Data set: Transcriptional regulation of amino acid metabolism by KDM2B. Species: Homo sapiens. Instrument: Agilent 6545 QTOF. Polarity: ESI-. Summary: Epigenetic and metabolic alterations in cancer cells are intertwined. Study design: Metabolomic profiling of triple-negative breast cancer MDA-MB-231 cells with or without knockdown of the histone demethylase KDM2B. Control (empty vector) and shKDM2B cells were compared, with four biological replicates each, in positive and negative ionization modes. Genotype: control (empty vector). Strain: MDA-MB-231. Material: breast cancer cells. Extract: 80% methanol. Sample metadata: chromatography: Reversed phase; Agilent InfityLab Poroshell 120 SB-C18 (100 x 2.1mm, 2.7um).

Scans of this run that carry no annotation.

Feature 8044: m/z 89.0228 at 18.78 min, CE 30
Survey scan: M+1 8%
#mass,rel_int
55.1961,81
60.9976,87
69.3963,87
89.0227,999

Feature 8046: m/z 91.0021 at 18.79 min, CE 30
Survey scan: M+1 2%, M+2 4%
#mass,rel_int
52.1005,660
70.9127,651
72.0702,999
84.7220,688

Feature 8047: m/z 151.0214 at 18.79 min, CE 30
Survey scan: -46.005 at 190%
#mass,rel_int
92.9280,70
104.0199,155
105.0161,999
122.9504,45
130.0156,60
131.0126,220
151.0179,30

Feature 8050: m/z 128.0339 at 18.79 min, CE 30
#mass,rel_int
71.0920,275
89.8870,249
113.9250,310
128.0348,999

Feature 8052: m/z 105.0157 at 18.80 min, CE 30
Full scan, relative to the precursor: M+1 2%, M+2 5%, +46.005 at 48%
#mass,rel_int
63.8106,831
71.2281,712
71.6853,703
71.9040,999
72.1294,777
105.0151,804

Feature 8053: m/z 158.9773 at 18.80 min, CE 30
#mass,rel_int
102.9872,86
114.9877,126
116.9276,87
130.0156,431
131.0126,999
131.9833,44

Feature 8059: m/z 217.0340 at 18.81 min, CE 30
#mass,rel_int
86.0088,60
87.0053,60
99.9246,6
133.0094,8
143.0352,11
144.0323,34
171.0308,35
172.0257,122
199.0228,24
200.0197,36
217.0335,999

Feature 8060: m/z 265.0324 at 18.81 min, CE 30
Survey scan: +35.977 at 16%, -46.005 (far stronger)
#mass,rel_int
64.0015,59
96.9583,294
102.0039,189
103.0000,573
112.9840,158
125.0736,57
130.0156,269
131.0126,999
132.0197,204
133.0167,724
137.0008,53
163.1364,65
174.0226,258
175.0198,664
178.9909,60
194.9867,87
203.0126,64
204.9914,85
217.0213,115
218.0337,643
219.0273,862
219.9435,200
221.0303,259
226.8206,67
233.0437,85
234.0254,68
235.0201,175
244.9837,128
246.0268,419
247.0220,535

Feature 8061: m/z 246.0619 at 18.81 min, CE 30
#mass,rel_int
81.0292,35
87.0054,62
99.9237,38
101.0212,39
102.0039,54
108.8876,38
115.0193,78
116.9277,66
126.1472,38
142.9233,116
172.0301,76
173.0276,389
176.9976,57
180.9879,200
188.9457,59
200.0253,139
201.0222,552
201.9550,107
204.9886,174
205.9917,51
206.9880,46
217.0345,196
218.0313,357
219.0265,206
224.9945,57
246.0639,999

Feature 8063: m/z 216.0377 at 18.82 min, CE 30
#mass,rel_int
56.9408,8
58.0598,10
73.0036,9
85.0127,36
86.0087,123
87.0054,56
111.0066,23
130.0156,13
133.0094,19
143.0352,38
153.0161,17
170.0337,21
171.0309,108
182.9531,10
197.0037,14
198.0279,20
199.0233,74
216.0391,999

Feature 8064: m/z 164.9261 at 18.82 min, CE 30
#mass,rel_int
78.9576,32
89.0036,37
96.9676,180
102.0039,30
103.0000,46
119.0317,110
121.0284,68
136.9308,999
144.0318,70
145.0273,118
150.9458,48
164.9258,245

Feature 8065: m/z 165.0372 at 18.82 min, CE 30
#mass,rel_int
78.9576,38
96.9676,228
103.0000,43
119.0316,104
121.0284,101
136.9310,999
144.0318,42
145.0285,143
150.9475,69

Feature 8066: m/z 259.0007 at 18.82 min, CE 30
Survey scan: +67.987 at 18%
#mass,rel_int
102.9478,67
128.0238,154
129.0201,999
130.0156,815
131.0126,65
146.9378,229
154.9916,108
174.9975,210
195.0048,46
215.0426,49
216.0390,271
217.0333,190
241.0385,67
242.0352,185

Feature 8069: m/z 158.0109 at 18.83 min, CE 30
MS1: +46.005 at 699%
#mass,rel_int
86.9923,35
102.9869,65
114.9877,134
129.0202,90
130.0156,999
131.0126,968
158.0114,234

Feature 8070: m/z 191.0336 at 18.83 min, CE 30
#mass,rel_int
58.9933,66
87.9239,47
102.9475,999
103.9191,54
111.0078,67
130.0155,84
146.9376,372

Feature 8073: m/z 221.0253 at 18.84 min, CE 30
#mass,rel_int
58.9933,38
87.9240,46
89.0037,354
92.9938,84
103.9192,155
113.0008,89
130.0156,58
131.0124,247
144.0318,35
145.0288,116
147.9259,46
154.9919,31
174.0222,307
175.0194,999
176.0182,119
176.9462,41
190.0193,42
191.0147,140
203.0154,40

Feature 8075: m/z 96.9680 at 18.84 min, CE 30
#mass,rel_int
78.9576,999
79.9559,54

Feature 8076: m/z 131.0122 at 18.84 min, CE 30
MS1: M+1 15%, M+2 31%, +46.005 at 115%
#mass,rel_int
55.0866,164
75.0835,140
115.9198,999

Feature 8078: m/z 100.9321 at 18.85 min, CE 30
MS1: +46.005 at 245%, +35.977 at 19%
#mass,rel_int
63.2138,346
70.3049,999
74.6576,367

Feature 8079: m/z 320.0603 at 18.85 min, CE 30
#mass,rel_int
78.9576,70
130.0156,143
131.0128,330
145.0288,128
146.9595,348
173.0274,161
174.0221,819
174.9558,999
187.0412,109
188.0393,565
189.0349,440
194.9893,96
214.9948,81
233.0437,76
244.0263,101
245.0237,149
275.0580,67
276.0514,153
278.9893,97
287.0403,141
288.0338,397
289.0341,109
301.0529,282
302.0512,781
303.0445,244

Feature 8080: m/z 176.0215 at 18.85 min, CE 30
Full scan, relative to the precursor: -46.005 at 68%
#mass,rel_int
92.9941,46
113.0011,52
118.9650,111
146.9596,999
147.9634,74
160.9762,90
176.0209,32

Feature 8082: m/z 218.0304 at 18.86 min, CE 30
#mass,rel_int
86.0086,29
87.0054,55
144.0318,17
145.0271,19
171.0307,6
172.0277,65
173.0229,71
200.0199,16
201.0164,10
218.0315,999

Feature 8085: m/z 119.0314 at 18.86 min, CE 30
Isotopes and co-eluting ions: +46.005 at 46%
#mass,rel_int
56.8704,944
66.8642,966
69.8841,895
81.1684,953
81.7956,863
97.4613,999
98.1605,883
106.7690,975

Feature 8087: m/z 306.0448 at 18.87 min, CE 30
#mass,rel_int
130.0154,100
131.0125,207
173.0274,101
174.0224,923
175.0196,999
218.0316,38
243.0314,40
244.0258,127
245.0242,69
261.0403,41
262.0390,162
263.0353,100
287.0397,220
288.0341,703
289.0288,273
306.0439,31

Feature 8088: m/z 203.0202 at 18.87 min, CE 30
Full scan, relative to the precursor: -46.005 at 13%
#mass,rel_int
129.0201,54
130.0156,183
157.0156,292
158.0112,999

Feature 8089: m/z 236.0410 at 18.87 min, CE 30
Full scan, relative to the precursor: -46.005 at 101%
#mass,rel_int
55.9117,45
87.9240,79
89.0036,115
102.9998,441
103.9193,160
104.0199,114
105.0160,269
107.8444,54
146.9360,60
151.0003,78
152.9963,146
159.0069,95
174.0225,243
175.0199,272
189.0368,236
189.9945,55
194.9867,78
217.0338,323
218.0314,999
219.0272,598

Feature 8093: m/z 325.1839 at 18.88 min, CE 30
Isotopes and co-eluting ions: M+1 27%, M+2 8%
#mass,rel_int
66.8814,9
68.0641,9
85.8652,9
108.9221,11
136.9081,9
153.1850,9
156.8776,10
174.9539,15
220.9836,10
304.9802,11
325.1838,999

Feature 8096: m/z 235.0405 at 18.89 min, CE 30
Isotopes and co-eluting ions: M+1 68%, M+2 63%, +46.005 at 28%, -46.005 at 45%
#mass,rel_int
51.0428,33
87.0046,87
89.0036,110
102.0038,204
103.0001,999
103.9193,115
104.0199,87
105.0161,81
107.0100,62
130.9941,80
145.0272,91
146.9377,45
151.0003,107
158.0112,74
159.0069,88
166.9921,51
171.0074,73
173.0274,86
174.0226,149
188.0401,227
189.0345,443
191.0146,50
194.9867,47
214.9948,68
216.0361,48
217.0336,394
218.0317,596
235.0436,170

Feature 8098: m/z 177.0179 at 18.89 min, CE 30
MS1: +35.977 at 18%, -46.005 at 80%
#mass,rel_int
71.0159,150
92.9941,904
102.0039,79
103.9183,91
113.0011,923
115.0193,76
118.9651,88
130.0156,92
131.0138,472
132.0111,999
132.9876,134
145.0272,95
146.9597,395
147.9634,281
148.9649,350
157.0081,84
177.0177,628

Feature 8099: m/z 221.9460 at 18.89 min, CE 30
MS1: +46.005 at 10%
#mass,rel_int
50.9427,34
76.9433,36
87.9239,212
89.0036,234
92.9941,266
103.9183,489
104.9263,40
113.0011,109
115.9185,65
118.8986,58
119.9708,40
131.0126,273
132.9585,100
145.0288,83
147.9259,135
154.9919,70
173.9225,87
175.0194,999
176.0179,332
176.9783,204
177.9552,53
182.9860,65
191.0146,135
193.9476,50
194.9893,70
202.9907,40
216.8546,45

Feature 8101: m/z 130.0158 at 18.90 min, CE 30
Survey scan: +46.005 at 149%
#mass,rel_int
104.9345,140
109.0797,114
115.9195,999

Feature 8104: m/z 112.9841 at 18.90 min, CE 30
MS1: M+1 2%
#mass,rel_int
68.9944,999
112.9840,40

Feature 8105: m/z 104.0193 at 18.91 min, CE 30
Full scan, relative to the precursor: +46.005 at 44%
#mass,rel_int
70.7826,999
80.0196,386

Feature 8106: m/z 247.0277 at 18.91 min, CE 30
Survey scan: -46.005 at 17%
#mass,rel_int
56.9131,39
57.9752,32
102.0039,76
103.0000,40
115.0193,103
116.9277,83
130.0156,82
131.0126,46
132.0111,38
156.0127,65
158.9879,42
172.0301,61
173.0275,480
174.0227,827
176.9976,43
178.9478,36
179.0863,50
200.0226,59
201.0218,642
202.0178,999
206.9880,51
216.0361,47
217.0331,250
218.0315,522
219.0267,339
220.0301,138
226.9924,42
228.8232,44

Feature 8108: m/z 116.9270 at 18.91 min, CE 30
#mass,rel_int
70.9155,21
73.0279,18
99.9246,159
100.9240,17
116.9277,999

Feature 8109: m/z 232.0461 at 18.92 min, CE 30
#mass,rel_int
65.0088,6
70.9552,6
86.0087,23
87.0053,52
99.9246,43
101.0212,30
102.0040,35
103.0000,14
115.9197,51
116.9277,19
143.9514,11
144.9229,17
164.9278,9
175.9414,10
186.9320,8
187.0436,18
187.9397,25
200.0199,9
214.0352,8
218.9229,10
232.0480,999

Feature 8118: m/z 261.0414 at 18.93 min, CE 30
#mass,rel_int
129.0201,234
130.0156,999
131.0126,559
217.0333,161
218.0314,234
219.0272,31
243.0311,98
244.0264,79
261.0403,104

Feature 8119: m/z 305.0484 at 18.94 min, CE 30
#mass,rel_int
130.0157,164
131.0125,130
146.9596,72
172.0301,31
173.0275,313
174.0227,999
175.0197,431
243.0320,84
244.0266,109
261.0398,121
262.0394,163
286.0422,90
287.0403,523
288.0348,416

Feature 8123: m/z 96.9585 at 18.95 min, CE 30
#mass,rel_int
78.9576,745
79.9558,43
96.9586,999

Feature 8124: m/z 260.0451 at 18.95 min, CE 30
#mass,rel_int
128.0237,42
129.0201,565
130.0156,999
131.0126,270
216.0389,103
217.0333,301
218.0313,94
242.0354,82
243.0313,125
260.0464,87
